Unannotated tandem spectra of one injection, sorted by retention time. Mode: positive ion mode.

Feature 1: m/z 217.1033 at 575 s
# strong, over 20%
217.1047
# medium, 5 to 20%
157.1200

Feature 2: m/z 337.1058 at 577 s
# strong, over 20%
97.0087	123.0416	303.3063	337.1076
# medium, 5 to 20%
113.0601	125.1320	203.1250	209.1114	277.1980	279.1683	301.1846	309.3247	321.3161	322.3045	334.8839	335.1620
# weak, up to 5%
334.0358

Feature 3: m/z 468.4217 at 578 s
# strong, over 20%
283.1771	468.4160
# medium, 5 to 20%
95.0847	97.0618	111.1174	145.0955	150.1351	155.0455	181.0828	199.1620	217.1469	235.2415	259.0901	263.1391	290.2875	294.1504	379.3216	466.1915

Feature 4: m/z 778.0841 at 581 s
# strong, over 20%
693.9904
# medium, 5 to 20%
157.1244	176.1381	179.1087	203.1261	228.1927	236.9676	297.9322	317.9335	429.9598	449.9553	469.9433	470.9293	541.9557	561.9938	581.9719	695.0018	736.0368

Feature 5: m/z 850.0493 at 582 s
# strong, over 20%
808.0065
# medium, 5 to 20%
87.0475	117.0613	117.0944	173.1498	175.9864	233.1704	236.9673	291.2165	388.9863	543.9722	675.9599	676.0144	809.0226
# weak, up to 5%
226.9518	563.9431	635.9819	810.0224

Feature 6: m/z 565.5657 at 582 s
# strong, over 20%
282.2749	310.3074	327.3294	565.5596
# medium, 5 to 20%
281.2881	283.2839	299.3008	309.3229	311.3084	328.3306
# weak, up to 5%
93.0685	265.1449	299.3637	325.3291	549.5574	563.3217	563.4568	563.5330

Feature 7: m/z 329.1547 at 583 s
# strong, over 20%
95.0839	97.1348	99.0386	116.0666	123.1168	141.0856	167.1067	179.0660	193.1520	207.1687	225.1895	227.1761	233.0321	269.1379	270.0313	281.2429
# medium, 5 to 20%
97.0303

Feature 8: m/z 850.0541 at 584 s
# strong, over 20%
808.0040	850.0642
# medium, 5 to 20%
173.1518	175.1372	248.9143	299.9293	635.9648	675.9946	809.0142
# weak, up to 5%
245.9386	247.0078	255.2337	371.2407	429.9792	456.9329	563.9829	655.9805	695.9880

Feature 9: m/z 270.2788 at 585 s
# strong, over 20%
91.0529	109.0970	113.0579	129.0938	137.1021	149.0965	165.0838	195.0972	198.1049	226.0997	233.1866	235.1944	237.2383	251.1653	251.2347	252.2206	253.1783	268.0713

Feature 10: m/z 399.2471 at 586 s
# strong, over 20%
101.0622	143.0710	175.0090	177.1280	199.0717	227.1907	263.2421	269.0893	295.1665	299.1637	308.2989	338.7451	367.2149	380.3313	382.2721	382.4156	397.1400	397.1995

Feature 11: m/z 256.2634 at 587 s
# strong, over 20%
111.0804	125.0928	143.1079	153.0913	178.1546	179.1075	203.1036	221.1122	237.2101

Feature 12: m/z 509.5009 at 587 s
# strong, over 20%
227.2185	253.2658	254.2497	271.2763	281.3002	282.2798	299.3032
# medium, 5 to 20%
89.0569	125.1323	171.1778	183.0472	191.0993	205.0897	226.2254	237.2297	279.1407	283.2947	310.3058

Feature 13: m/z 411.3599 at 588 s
# strong, over 20%
93.0715	124.0803	153.0849	161.1205	167.1644	172.1653	175.1106	177.0882	179.1135	244.1704	257.0528	261.1991	269.2197	377.2649	377.3136	391.2835	394.3276	409.1385

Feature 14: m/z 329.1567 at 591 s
# strong, over 20%
329.1587
# medium, 5 to 20%
114.0910	223.1241	264.8703	293.1699	299.1168	310.2163	327.2693
# weak, up to 5%
149.0081	263.8809	274.8477	327.2392

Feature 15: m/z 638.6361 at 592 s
# strong, over 20%
250.2609	270.2710	312.3177	324.3649	620.6140	621.6260	638.6447
# medium, 5 to 20%
109.1020	121.1001	151.1519	226.2462	283.2712	284.2924	298.3063	307.1515	323.1801	324.0959	636.1373

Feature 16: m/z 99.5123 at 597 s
# strong, over 20%
87.0031	88.0038	97.0065	97.1096	98.0033

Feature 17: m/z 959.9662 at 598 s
# strong, over 20%
959.9769
# medium, 5 to 20%
132.1187	245.1211	289.1736	305.8771	365.8152	551.3456	711.6544	725.5784
# weak, up to 5%
285.0159	314.1212	323.1873	377.2263	460.1609	532.3685	843.6057	941.2798	957.9567

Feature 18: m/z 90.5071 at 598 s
# strong, over 20%
79.0061	87.0010	87.9933
# medium, 5 to 20%
89.0066

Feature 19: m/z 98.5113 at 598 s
# strong, over 20%
86.0096	87.0039	90.9438	97.0077
# medium, 5 to 20%
87.9973	90.0071	96.0082

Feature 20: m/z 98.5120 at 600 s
# strong, over 20%
87.0048	90.9460	96.0082
# medium, 5 to 20%
78.0005	88.0011	95.9589

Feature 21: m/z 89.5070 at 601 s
# strong, over 20%
87.0038
# medium, 5 to 20%
86.0106
# weak, up to 5%
81.9389	82.9942

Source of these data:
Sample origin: Homo sapiens
MS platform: maXis
Preparation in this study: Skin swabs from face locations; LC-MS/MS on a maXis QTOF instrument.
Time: day 1, 8 hours after first use
Treatment: Colgate facial cleanser
Material: facial skin swab
Title: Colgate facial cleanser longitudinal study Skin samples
